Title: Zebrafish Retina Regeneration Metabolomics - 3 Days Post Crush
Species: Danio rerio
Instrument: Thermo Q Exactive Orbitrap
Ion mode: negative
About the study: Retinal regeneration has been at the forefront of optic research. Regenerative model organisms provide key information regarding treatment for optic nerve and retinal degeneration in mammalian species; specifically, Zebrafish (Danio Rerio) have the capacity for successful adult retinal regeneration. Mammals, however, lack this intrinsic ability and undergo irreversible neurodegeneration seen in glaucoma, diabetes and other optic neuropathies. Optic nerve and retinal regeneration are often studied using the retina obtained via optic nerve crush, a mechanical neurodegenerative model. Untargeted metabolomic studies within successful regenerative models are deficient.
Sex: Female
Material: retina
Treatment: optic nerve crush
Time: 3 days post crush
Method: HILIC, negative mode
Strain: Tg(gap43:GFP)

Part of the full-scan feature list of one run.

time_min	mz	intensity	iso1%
8.49	237.953	5.1e4	-
8.49	239.040	3.5e4	-
8.49	87.019	3.5e4	-
8.49	186.158	3.5e4	-
8.49	311.957	3.1e4	-
8.51	155.059	5.3e4	-
8.51	179.124	4.4e4	-
8.51	373.898	3.5e4	-
8.51	161.045	3.5e4	-
8.51	173.009	2.8e4	-
8.51	143.034	2.8e4	-
8.51	160.051	2.8e4	-
8.51	130.014	2.7e4	-
8.53	259.023	2.3e5	-
8.53	141.019	9.2e4	-
8.53	316.848	4.2e4	-
8.53	222.015	3.0e4	-
8.54	116.931	5.4e4	-
8.54	179.056	3.4e4	-
8.56	80.916	3.3e4	-
8.56	251.149	2.9e4	-
8.56	221.082	2.5e4	-
8.56	377.915	2.4e4	-
8.58	92.024	4.1e4	-
8.58	372.874	2.6e4	-
8.59	161.893	3.3e4	-
8.59	130.058	3.1e4	-
8.59	156.056	3.1e4	-
8.59	212.021	2.5e4	-
8.61	159.893	4.2e4	-
8.63	146.035	4.0e4	-
8.63	260.976	3.6e4	-
8.63	135.019	3.3e4	-
8.63	171.027	3.0e4	-
8.63	353.858	2.9e4	-
8.63	336.911	2.9e4	-
8.63	233.983	2.6e4	-
8.63	183.102	2.5e4	-
8.65	315.849	3.7e4	-
8.65	216.013	3.7e4	-
8.65	145.013	2.9e4	-
8.65	317.849	2.4e4	-
8.66	238.870	1.3e5	-
8.66	99.008	8.0e4	-
8.66	118.969	3.1e4	-
8.66	247.171	2.5e4	-
8.68	236.065	1.4e5	-
8.68	132.953	6.3e4	-
8.68	160.892	5.2e4	-
8.68	377.915	3.0e4	-
8.68	191.092	2.8e4	-
8.68	229.930	2.7e4	-
8.68	314.897	2.6e4	-
8.68	426.789	2.3e4	-
8.68	470.829	2.3e4	-
8.70	194.910	3.7e4	-
8.70	172.106	2.7e4	-
8.70	139.014	2.6e4	-
8.70	364.027	2.5e4	-
8.70	88.003	2.4e4	-
8.72	112.039	5.3e4	-
8.72	232.920	2.5e4	-
8.72	88.987	2.3e4	-
8.73	211.931	7.3e4	-
8.73	145.098	4.3e4	-
8.73	379.084	3.3e4	-
8.75	336.965	5.3e4	-
8.75	278.001	4.3e4	-
8.75	448.826	3.3e4	-
8.75	447.904	2.8e4	-
8.75	374.950	2.8e4	-
8.75	332.851	2.7e4	-
8.77	104.024	2.2e5	-
8.77	160.943	2.0e4	-
8.79	234.914	3.1e4	-
8.79	116.982	2.5e4	-
8.80	234.872	1.2e5	-
8.80	213.015	2.7e4	-
8.80	166.050	2.7e4	-
8.80	494.829	2.4e4	-
8.82	211.931	6.6e4	-
8.82	312.850	3.6e4	-
8.82	153.030	3.2e4	-
8.82	225.062	2.5e4	-
8.84	197.903	3.0e4	-
8.84	163.039	2.7e4	-
8.84	162.067	2.3e4	-
8.86	186.158	3.3e4	-
8.86	425.082	2.9e4	-
8.86	436.859	2.7e4	-
8.86	176.895	2.4e4	-
8.87	305.069	2.4e5	23
8.87	239.872	8.6e4	-
8.87	611.146	8.0e4	-
8.87	191.092	3.4e4	-
8.87	412.851	2.8e4	-
8.87	158.892	2.8e4	-
8.89	242.873	7.6e4	-
8.89	183.934	3.6e4	-
8.89	633.128	3.2e4	-
8.89	172.106	2.9e4	-
8.89	157.051	2.6e4	-
8.89	164.046	2.5e4	-
8.89	320.851	2.4e4	-
8.91	342.045	1.3e5	-
8.91	236.871	8.5e4	-
8.91	318.981	2.8e4	-
8.91	282.958	2.7e4	-
8.91	324.084	2.6e4	-
8.93	327.051	5.5e4	-
8.93	360.972	2.3e4	-
8.94	134.046	3.3e4	-
8.94	270.927	2.8e4	-
8.94	134.024	2.3e4	-
8.96	132.953	6.0e4	-
8.98	302.052	8.6e4	-
8.98	453.904	3.9e4	-
8.98	408.871	3.3e4	-
9.00	141.019	9.0e4	-
9.00	162.893	7.5e4	-
9.00	158.090	2.9e4	-
9.00	144.020	2.8e4	-
9.01	254.962	1.4e5	-
9.01	135.018	3.0e4	-
9.01	372.899	2.4e4	-
9.03	139.003	2.5e4	-
9.05	132.953	5.8e4	-
9.05	159.893	4.5e4	-
9.05	221.030	2.8e4	-
9.05	205.160	2.7e4	-
9.07	237.871	1.3e5	-
9.07	260.976	4.1e4	-
9.08	236.992	4.8e4	-
9.10	147.029	2.2e5	-
9.10	141.019	9.4e4	-
9.10	202.026	8.8e4	-
9.10	211.931	6.4e4	-
9.10	187.009	3.5e4	-
9.10	337.949	2.3e4	-
9.10	197.903	2.2e4	-
9.12	426.023	3.4e4	-
9.12	206.942	2.4e4	-
9.14	88.039	3.0e4	-
9.14	490.874	2.6e4	-
9.15	172.961	3.1e4	-
9.15	412.897	2.5e4	-
9.15	135.103	2.2e4	-
9.17	163.039	3.0e4	-
9.17	168.030	2.8e4	-
9.17	222.015	2.1e4	-
9.19	260.976	4.0e4	-
9.19	336.911	2.9e4	-
9.21	99.925	1.1e5	-
9.21	254.949	5.7e4	-
9.21	473.284	3.3e4	-
9.21	134.046	3.1e4	-
9.21	408.871	2.4e4	-
9.22	176.970	2.2e4	-
9.22	356.910	2.0e4	-
9.24	99.008	7.9e4	-
9.24	123.055	5.7e4	-
9.24	372.899	2.8e4	-
9.26	161.893	3.4e4	-
9.26	274.888	3.3e4	-
9.26	143.034	3.1e4	-
9.26	225.062	3.0e4	-
9.26	113.035	2.7e4	-
9.26	217.009	2.2e4	-
9.28	122.043	2.8e4	-
9.28	118.029	2.8e4	-
9.29	132.953	5.4e4	-
9.29	206.942	3.1e4	-
9.29	427.842	2.4e4	-
9.31	172.106	2.7e4	-
9.31	139.014	2.3e4	-
9.31	232.919	2.0e4	-
9.35	147.029	2.1e5	-
9.35	134.024	2.4e4	-
9.36	229.930	3.6e4	-
9.36	393.906	2.6e4	-
9.38	141.019	1.0e5	-
9.38	158.090	2.7e4	-
9.38	211.170	2.2e4	-
9.40	164.895	3.7e4	-
9.40	183.934	3.4e4	-
9.40	247.171	3.1e4	-
9.41	239.040	2.3e4	-
9.43	216.013	2.9e4	-
9.43	139.039	2.0e4	-
9.45	254.962	1.2e5	-
9.45	338.989	9.4e4	-
9.45	360.972	3.2e4	-
9.45	134.046	3.1e4	-
9.45	98.043	3.1e4	-
9.45	88.039	2.6e4	-
9.45	162.030	2.3e4	-
9.45	187.134	2.3e4	-
9.45	152.043	2.3e4	-
9.45	224.023	2.2e4	-
9.47	283.029	5.6e4	-
9.47	146.053	3.6e4	-
9.47	221.082	2.8e4	-
9.47	269.249	2.1e4	-
9.48	156.066	2.3e4	-
9.50	155.046	3.6e4	-
9.50	187.009	2.4e4	-
9.52	254.962	1.0e5	-
9.52	314.849	2.4e4	-
9.54	144.056	6.1e4	-
9.54	109.999	2.9e4	-
9.54	183.102	2.6e4	-
9.55	244.966	5.7e4	-
9.55	373.898	3.2e4	-
9.55	162.067	3.1e4	-
9.55	434.933	2.2e4	-
9.55	130.050	1.9e4	-
9.57	242.967	9.6e4	-
9.57	155.059	2.8e4	-
9.57	138.030	2.6e4	-
9.57	272.941	2.3e4	-
9.57	320.851	2.2e4	-
9.57	161.045	2.1e4	-
9.59	132.953	5.3e4	-
9.59	122.024	5.2e4	-
9.59	132.056	4.4e4	-
9.59	318.981	3.6e4	-
9.59	377.915	2.4e4	-
9.61	135.019	3.6e4	-
9.61	131.035	2.8e4	-
9.61	312.850	2.5e4	-
9.61	121.943	2.3e4	-
9.62	94.029	2.8e4	-
9.62	194.082	2.5e4	-
9.66	130.014	2.3e4	-
9.68	276.937	3.6e4	-
9.68	235.968	2.4e4	-
9.69	127.003	2.6e4	-
9.69	208.098	2.3e4	-
9.69	151.060	2.2e4	-
9.71	222.015	3.0e4	-
9.75	140.011	1.6e5	-
9.75	166.050	3.2e4	-
9.75	172.106	2.7e4	-
9.75	430.870	2.3e4	-
9.75	139.003	2.3e4	-
9.76	125.024	3.9e4	-
9.76	224.023	2.7e4	-
9.76	168.030	2.3e4	-
9.76	272.944	2.1e4	-
9.78	216.997	4.0e4	-
9.78	179.997	2.6e4	-
9.78	144.074	2.4e4	-
9.78	228.205	2.0e4	-
9.80	147.056	2.4e4	-
9.82	237.978	5.2e4	-
9.82	110.035	2.3e4	-
9.82	187.009	2.3e4	-
9.83	390.915	4.5e4	-
9.83	412.897	4.1e4	-
9.85	374.993	2.4e5	10
9.85	240.970	1.5e5	-
9.85	352.930	8.9e4	-
9.85	174.992	5.7e4	-
9.85	270.927	4.0e4	-
9.85	330.948	3.4e4	-
9.85	192.958	3.0e4	-
9.85	80.916	2.6e4	-
9.85	312.052	2.6e4	-
9.85	472.918	2.3e4	-
9.85	88.039	2.3e4	-
9.87	381.010	1.4e5	-
9.87	456.997	8.2e4	-
9.87	254.959	6.2e4	-
9.87	284.991	5.4e4	-
9.87	429.931	4.9e4	-
9.87	394.961	4.2e4	-
9.87	135.018	3.8e4	-
9.87	539.000	3.7e4	-
9.87	434.933	2.8e4	-
9.87	127.003	2.5e4	-
9.87	164.046	2.4e4	-
9.87	78.918	2.3e4	-
9.87	151.051	2.2e4	-
9.87	428.916	2.0e4	-
9.87	171.027	2.0e4	-
9.89	393.964	1.4e5	-
9.89	392.966	1.0e5	-
9.89	474.969	3.1e4	-
9.89	236.949	2.5e4	-
9.89	127.996	2.3e4	-
9.89	121.943	2.1e4	-
9.90	104.024	2.5e5	-
9.90	220.996	2.1e5	-
9.90	511.934	5.5e4	-
9.90	276.941	3.3e4	-
9.90	330.894	3.0e4	-
9.90	251.149	2.4e4	-
9.92	141.019	8.1e4	-
9.94	127.049	3.6e4	-
9.94	211.170	2.5e4	-
9.97	110.043	2.3e4	-
9.99	315.849	2.9e4	-
9.99	260.976	2.5e4	-
9.99	138.030	2.2e4	-
9.99	118.029	2.1e4	-
9.99	294.914	2.1e4	-
10.01	141.013	1.2e5	-
10.01	74.032	2.2e4	-
10.03	104.024	2.4e5	-
10.03	108.019	1.0e5	-
10.03	224.023	2.8e4	-
10.03	144.074	2.6e4	-
10.03	276.937	2.2e4	-
10.03	78.918	2.0e4	-
10.04	272.944	2.9e4	-
10.04	221.082	2.7e4	-
10.04	248.955	2.5e4	-
10.04	128.017	2.4e4	-
10.04	360.972	2.3e4	-
10.06	183.102	3.3e4	-
10.06	366.887	3.0e4	-
10.06	216.999	2.8e4	-
10.06	234.982	2.7e4	-
10.06	158.892	2.6e4	-
10.08	269.249	3.2e4	-
10.08	214.968	1.9e4	-
10.10	147.029	1.3e5	-
10.10	168.030	2.5e4	-
10.10	118.029	2.3e4	-
10.10	272.941	2.0e4	-
10.11	238.969	1.9e5	-
10.11	435.948	8.6e4	-
10.11	191.984	6.1e4	-
10.11	372.898	3.6e4	-
10.11	94.029	2.8e4	-
10.11	132.029	2.7e4	-
10.11	387.027	2.3e4	-
10.11	336.911	2.1e4	-
10.13	211.919	5.3e4	-
10.13	156.894	4.4e4	-
10.13	91.003	2.2e4	-
10.13	211.170	2.2e4	-
10.15	236.980	5.6e4	-
10.15	127.996	2.4e4	-
10.17	134.035	8.5e4	-
10.17	136.015	3.2e4	-
10.17	158.035	2.8e4	-
10.17	278.001	2.5e4	-
10.17	134.024	2.3e4	-
10.18	314.932	5.9e4	-
10.18	69.008	4.4e4	-
10.18	399.981	4.4e4	-
10.18	128.004	3.7e4	-
10.18	400.978	3.0e4	-
10.18	446.906	2.2e4	-
10.20	104.024	2.3e5	-
10.20	303.962	4.0e4	-
10.20	161.045	2.2e4	-
10.22	177.968	9.7e4	-
10.22	237.972	7.6e4	-
10.22	127.003	2.0e4	-
10.24	221.958	1.5e5	-
10.24	161.893	3.5e4	-
10.24	221.182	3.1e4	-
10.24	134.046	2.6e4	-
10.24	110.035	2.5e4	-
10.24	474.855	2.5e4	-
10.24	121.943	2.3e4	-
10.24	417.323	2.1e4	-
10.24	74.032	2.1e4	-
10.25	147.029	1.3e5	-
10.25	132.953	5.1e4	-
10.25	146.035	4.5e4	-
10.25	270.899	2.7e4	-
10.25	248.151	1.9e4	-
10.27	254.962	1.1e5	-
10.27	447.903	5.7e4	-
10.27	453.904	3.9e4	-
10.27	190.986	3.3e4	-
10.27	280.036	3.0e4	-
10.27	143.034	2.8e4	-
10.30	116.024	7.0e4	-
10.30	159.067	3.1e4	-
10.30	78.918	1.9e4	-
10.32	122.043	3.0e4	-
10.32	176.970	2.8e4	-
10.34	132.953	5.2e4	-
10.34	235.968	2.7e4	-
10.34	234.970	2.7e4	-
10.34	302.964	2.5e4	-
10.34	172.953	2.3e4	-
10.34	132.029	2.2e4	-
10.36	131.035	3.1e4	-
10.36	158.072	2.3e4	-
10.37	179.997	2.5e4	-
10.37	290.906	1.9e4	-
10.39	417.323	1.8e4	-
10.41	316.979	2.1e5	-
10.41	318.975	9.4e4	-
10.41	260.976	3.5e4	-
